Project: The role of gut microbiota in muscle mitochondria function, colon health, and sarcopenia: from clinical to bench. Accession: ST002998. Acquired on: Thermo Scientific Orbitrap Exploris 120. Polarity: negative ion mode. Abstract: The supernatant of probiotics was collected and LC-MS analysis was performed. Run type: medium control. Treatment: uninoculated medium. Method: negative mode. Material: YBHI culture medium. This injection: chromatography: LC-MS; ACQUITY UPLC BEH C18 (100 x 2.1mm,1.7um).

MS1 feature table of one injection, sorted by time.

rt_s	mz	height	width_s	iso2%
256	361.1	1.8e6	3	-
256	236.0	1.7e6	4	-
256	383.0	1.4e6	3	-
256	357.1	8.2e5	3	-
256	510.2	7.4e5	3	-
256	715.3	6.0e5	3	-
256	455.7	3.4e5	3	-
256	256.1	2.9e5	3	-
256	228.1	2.8e5	6	-
256	407.7	2.0e5	3	-
256	357.6	1.9e5	5	-
256	556.2	1.7e5	8	-
257	347.2	1.1e6	3	-
257	308.6	1.0e6	3	-
257	330.1	8.3e5	6	-
257	218.0	5.1e5	3	-
257	219.1	5.0e5	6	-
257	510.7	3.9e5	3	-
257	325.5	3.8e5	3	-
257	233.0	3.4e5	4	-
257	309.1	3.2e5	3	-
257	381.1	3.2e5	4	-
257	369.0	1.9e5	9	-
257	269.1	1.8e5	5	-
257	562.7	1.6e5	3	-
258	442.2	1.5e6	4	-
258	884.4	1.1e6	3	18
258	273.1	1.1e6	3	-
258	175.0	1.0e6	3	-
258	341.1	1.0e6	4	-
258	257.1	8.3e5	3	-
258	501.2	7.7e5	7	-
258	287.1	7.6e5	6	-
258	372.1	4.3e5	5	-
258	422.1	3.8e5	5	-
258	652.1	3.3e5	3	21
258	329.1	2.8e5	5	-
258	157.0	2.7e5	3	-
258	683.3	2.4e5	3	-
258	426.1	2.4e5	5	-
258	495.7	2.2e5	3	-
258	287.6	2.0e5	3	-
258	396.1	1.7e5	7	-
258	354.1	1.2e6	4	-
258	403.6	9.4e5	3	-
258	199.0	7.1e5	4	-
258	131.0	6.6e5	3	-
258	808.3	5.9e5	3	-
258	332.1	5.8e5	6	-
258	489.1	5.5e5	4	-
258	616.3	4.6e5	3	-
258	602.2	4.1e5	3	-
258	242.1	3.1e5	5	-
258	720.3	2.8e5	5	-
258	707.3	2.3e5	3	-
258	522.2	2.2e5	3	-
258	400.7	1.9e5	3	-
258	614.3	1.5e5	5	-
259	567.3	2.7e6	3	-
259	459.1	1.2e6	3	-
259	376.1	7.2e5	3	-
259	360.1	4.5e5	3	-
259	512.7	2.9e5	4	-
259	540.2	2.7e5	3	-
259	647.3	2.5e5	3	-
259	637.3	2.2e5	4	-
259	1134.5	1.9e5	3	-
259	572.2	1.9e5	7	-
259	489.6	1.8e5	3	-
259	513.2	1.7e5	5	-
259	384.7	1.7e5	10	-
260	604.2	2.6e6	3	7
260	301.6	1.1e6	3	-
260	457.5	1.0e6	3	-
260	302.1	8.8e5	3	-
260	1094.5	7.7e5	3	21
260	856.4	7.6e5	3	-
260	187.0	6.9e5	3	-
260	427.7	4.3e5	3	-
260	515.2	4.1e5	7	-
260	411.7	4.0e5	3	-
260	750.3	3.5e5	4	-
260	582.3	3.2e5	5	-
260	473.2	3.1e5	6	-
260	458.0	3.1e5	4	-
260	283.3	2.8e5	14	-
260	374.7	2.7e5	4	-
260	601.8	2.3e5	3	-
260	540.8	2.3e5	4	-
260	458.2	1.9e5	8	-
260	702.8	1.7e5	3	-
260	364.7	1.7e5	4	-
260	412.2	1.7e5	4	-
260	346.1	2.8e6	3	-
260	476.2	2.0e6	3	-
260	691.2	1.2e6	3	-
260	348.1	1.1e6	3	-
260	345.2	5.5e5	7	-
260	632.2	5.2e5	3	-
260	514.2	4.9e5	3	-
260	125.0	4.9e5	3	-
260	368.1	4.8e5	3	-
260	557.2	4.7e5	2	-
260	204.0	3.8e5	2	-
260	389.7	3.0e5	2	-
260	661.3	2.8e5	4	-
260	425.1	2.8e5	3	-
260	702.3	2.7e5	3	-
260	574.2	2.3e5	4	-
260	352.2	2.1e5	3	-
260	145.0	2.1e5	3	-
260	591.6	1.9e5	3	-
260	582.8	1.9e5	3	-
260	780.3	1.8e5	3	-
260	358.1	1.7e5	7	-
260	851.3	1.4e5	3	-
261	461.1	1.2e6	3	-
261	265.1	7.9e5	3	-
261	247.0	5.5e5	5	-
261	487.2	5.3e5	3	-
261	460.2	5.0e5	4	-
261	563.2	4.2e5	5	-
261	235.0	3.9e5	5	-
261	484.2	3.6e5	3	-
261	378.2	3.3e5	4	-
261	377.1	2.9e5	5	-
261	736.8	2.6e5	5	-
261	489.2	2.6e5	8	-
261	270.2	2.6e5	6	-
261	318.1	2.5e5	7	-
261	295.0	2.4e5	3	-
261	307.1	2.2e5	4	-
261	468.6	2.0e5	3	-
261	484.7	1.8e5	4	-
262	433.2	1.8e6	3	-
262	746.4	1.5e6	3	-
262	372.7	1.5e6	3	-
262	383.0	1.1e6	3	-
262	189.0	8.6e5	3	-
262	477.5	6.6e5	4	-
262	373.2	6.1e5	4	-
262	314.0	5.8e5	3	-
262	629.1	5.6e5	3	-
262	560.2	2.9e5	5	-
262	288.1	2.5e5	3	-
262	229.0	2.5e5	6	-
262	768.3	2.1e5	5	-
262	478.1	2.0e5	3	-
262	490.7	1.4e5	18	-
262	734.3	1.9e6	3	15
262	258.1	1.4e6	3	-
262	117.0	1.3e6	3	-
262	615.2	6.0e5	3	-
262	366.6	4.6e5	3	-
262	361.2	4.4e5	4	-
262	322.1	4.0e5	5	-
262	372.1	3.2e5	4	-
262	317.1	2.3e5	5	-
262	488.6	2.2e5	3	-
262	729.3	1.9e5	5	-
262	466.1	1.5e5	3	-
262	610.3	1.4e5	5	-
263	197.0	3.0e6	2	-
263	245.1	1.8e6	3	-
263	202.1	1.4e6	5	-
263	273.2	7.2e5	3	-
263	421.2	4.0e5	3	-
263	597.8	3.6e5	3	-
263	651.1	2.9e5	3	-
263	217.0	2.9e5	11	-
263	380.1	2.9e5	3	-
263	711.3	2.6e5	4	-
263	541.2	2.2e5	5	-
263	571.2	1.8e5	5	-
263	711.8	1.5e5	3	-
263	359.2	1.4e5	4	-
264	87.0	1.7e6	16	-
264	407.0	1.4e6	3	-
264	129.0	1.1e6	9	-
264	282.2	7.8e5	4	-
264	85.0	6.2e5	17	-
264	155.0	5.2e5	4	-
264	241.1	4.8e5	5	-
264	343.1	4.5e5	4	-
264	273.0	4.0e5	5	-
264	169.0	3.9e5	4	-
264	217.1	3.8e5	3	-
264	211.0	3.0e5	3	-
264	383.2	2.9e5	2	-
264	338.1	2.7e5	3	-
264	728.9	2.6e5	6	-
264	549.7	2.2e5	4	-
264	395.1	2.2e5	7	-
264	379.1	2.0e5	7	-
264	622.6	1.5e5	5	-
264	645.2	2.8e6	3	-
264	296.0	9.7e5	5	-
264	444.2	6.4e5	6	-
264	590.3	5.1e5	4	-
264	457.1	4.5e5	5	-
264	314.9	4.0e5	5	-
264	625.2	3.8e5	5	-
264	283.3	3.2e5	25	-
264	590.8	3.0e5	2	-
264	99.0	2.9e5	9	-
264	412.9	2.1e5	6	-
264	822.3	1.6e5	4	-
265	174.9	8.4e5	12	-
265	292.9	8.4e5	6	-
265	158.9	5.1e5	5	-
265	410.7	5.1e5	3	-
265	485.2	3.9e5	5	-
265	251.6	3.5e5	3	-
265	185.0	3.3e5	4	-
265	411.2	2.5e5	5	-
265	313.5	2.0e5	4	-
265	512.8	1.9e5	4	-
265	610.8	1.8e5	7	-
265	485.7	1.5e5	3	-
265	414.8	1.4e5	4	-
266	597.2	8.6e5	5	-
266	402.2	7.6e5	3	-
266	476.2	4.6e5	3	-
266	628.1	3.2e5	3	-
266	636.2	3.1e5	4	-
266	643.2	2.5e5	4	-
266	453.7	2.4e5	3	-
266	408.2	2.2e5	3	-
266	672.2	1.2e6	3	-
266	433.1	9.0e5	4	-
266	335.6	7.6e5	3	-
266	816.3	6.3e5	3	-
266	255.2	4.8e5	23	-
266	816.8	4.5e5	3	-
266	617.2	4.2e5	3	-
266	308.1	4.0e5	3	-
266	561.2	3.5e5	3	-
266	770.2	3.3e5	3	-
266	522.7	2.5e5	4	-
267	604.2	1.7e6	3	-
267	389.1	1.7e6	3	-
267	429.7	1.0e6	3	-
267	596.2	7.5e5	3	-
267	477.1	6.5e5	3	-
267	259.1	4.5e5	3	-
267	596.7	4.2e5	3	-
267	417.2	3.1e5	5	-
267	449.2	2.9e5	3	-
267	1095.5	2.6e5	3	-
267	335.2	2.4e5	8	-
267	439.1	2.0e5	8	-
268	461.1	4.2e5	3	-
268	333.1	3.6e5	3	-
268	648.3	2.7e5	3	-
268	393.2	2.3e5	3	-
268	519.7	2.0e5	5	-
268	641.2	2.0e5	3	-
268	388.2	1.7e5	5	-
268	405.6	1.5e5	5	-
268	382.6	1.5e5	3	-
268	611.2	1.5e5	5	-
268	503.2	2.3e6	3	-
268	601.1	1.7e6	3	-
268	473.1	8.5e5	3	-
268	601.8	8.3e5	3	-
268	647.8	5.7e5	3	-
268	341.1	5.1e5	3	-
268	567.2	5.0e5	5	-
268	436.2	4.4e5	3	-
268	524.7	3.4e5	3	-
268	357.1	2.8e5	3	-
268	699.1	2.5e5	5	-
268	514.2	2.4e5	3	-
268	475.2	2.3e5	6	-
268	567.7	2.2e5	4	-
268	658.2	1.7e5	5	-
268	264.1	1.5e5	5	-
269	425.1	3.1e6	3	9
269	442.2	4.0e5	4	-
269	497.1	3.5e5	3	-
269	517.2	3.4e5	3	-
269	275.1	3.3e5	5	-
269	437.1	2.8e5	3	-
269	615.2	2.3e5	2	-
269	523.1	2.3e5	3	-
269	885.4	1.5e5	3	-
269	470.7	1.4e5	7	-
269	553.2	1.4e5	4	-
269	737.3	1.4e5	6	-
269	442.7	1.4e5	4	-
270	203.1	4.8e5	3	-
270	259.0	3.7e5	3	-
270	509.2	3.4e5	4	-
270	652.2	2.5e5	2	-
270	577.2	2.2e5	3	-
270	584.2	1.8e5	3	-
270	597.8	1.6e5	3	-
270	455.1	1.4e5	5	-
270	521.2	1.4e5	7	-
270	333.5	5.3e5	3	-
270	331.2	5.2e5	3	-
270	668.1	3.7e5	5	-
270	364.2	3.2e5	3	-
270	403.1	3.0e5	4	-
270	520.7	2.6e5	3	-
270	697.8	1.6e5	3	-
271	336.6	2.4e6	3	-
271	771.2	1.4e6	3	7
271	467.2	7.0e5	3	-
271	412.1	6.1e5	3	-
271	350.1	4.5e5	3	-
271	726.4	4.0e5	2	-
271	616.3	3.9e5	3	-
271	563.1	3.8e5	5	-
271	618.2	3.5e5	3	-
271	558.2	3.2e5	3	-
271	467.7	3.2e5	3	-
271	315.0	2.8e5	3	-
271	726.9	2.7e5	3	-
271	515.2	2.6e5	3	-
271	418.1	2.3e5	5	-
271	394.2	2.2e5	4	-
271	159.0	2.0e5	11	-
271	766.8	1.8e5	5	-
271	731.8	1.6e5	3	-
271	595.2	1.4e5	5	-
271	440.6	1.4e5	5	-
272	422.1	1.3e6	5	-
272	549.2	1.2e6	3	-
272	845.3	6.2e5	3	-
272	422.6	5.8e5	3	-
272	518.7	4.8e5	3	-
272	510.7	3.3e5	5	-
272	731.3	2.6e5	3	-
272	511.2	2.1e5	4	-
272	775.4	1.8e5	6	-
272	708.2	1.6e5	3	-
272	362.1	1.6e6	3	-
272	406.1	6.0e5	3	-
272	493.2	5.4e5	3	-
272	367.1	4.3e5	3	-
272	813.3	3.2e5	2	-
272	735.2	2.9e5	3	-
272	493.7	2.1e5	3	-
272	519.2	1.9e5	5	-
272	406.6	1.8e5	3	-
272	462.7	1.4e5	5	-
273	486.2	2.9e6	3	-
273	543.7	1.9e6	3	-
273	540.2	1.7e6	3	-
273	486.7	1.2e6	3	-
273	544.2	9.6e5	4	-
273	521.7	8.6e5	3	-
273	649.8	7.9e5	3	-
273	620.2	7.4e5	3	-
273	242.2	6.7e5	5	-
273	650.3	5.2e5	3	-
273	522.2	4.9e5	3	-
273	468.2	4.8e5	3	-
273	309.6	4.7e5	3	-
273	449.6	4.6e5	5	-
273	561.2	4.1e5	3	-
273	973.3	3.9e5	3	-
273	432.7	3.5e5	3	-
273	588.7	2.8e5	3	-
273	383.7	2.6e5	3	-
273	520.2	2.4e5	7	-
273	572.2	2.2e5	3	-
273	468.7	2.0e5	3	-
273	333.0	1.8e5	3	-
273	667.1	1.8e5	3	-
273	478.6	1.7e5	4	-
273	765.8	1.6e5	4	-
273	766.3	1.5e5	7	-
273	642.1	1.5e5	3	-
274	478.7	1.1e6	3	-
274	404.1	1.1e6	3	-
274	433.1	8.9e5	3	-
274	491.2	7.6e5	4	-
274	529.7	6.2e5	3	-
274	479.2	4.5e5	3	-
274	523.7	4.1e5	3	-
274	390.1	3.2e5	3	-
274	530.2	3.2e5	3	-
274	474.7	3.1e5	3	-
274	693.3	2.9e5	3	-
274	728.8	2.8e5	3	-
274	693.8	2.6e5	3	-
274	645.3	2.3e5	5	-
274	729.3	2.1e5	3	-
274	644.8	2.1e5	5	-
274	475.2	2.0e5	3	-
274	968.4	1.7e5	2	-
274	603.7	1.6e5	3	-
274	600.2	1.6e5	4	-
274	461.2	1.6e5	3	-
274	550.2	3.1e6	3	2
274	550.7	1.7e6	3	-
274	709.2	7.7e5	3	-
274	354.1	4.5e5	3	-
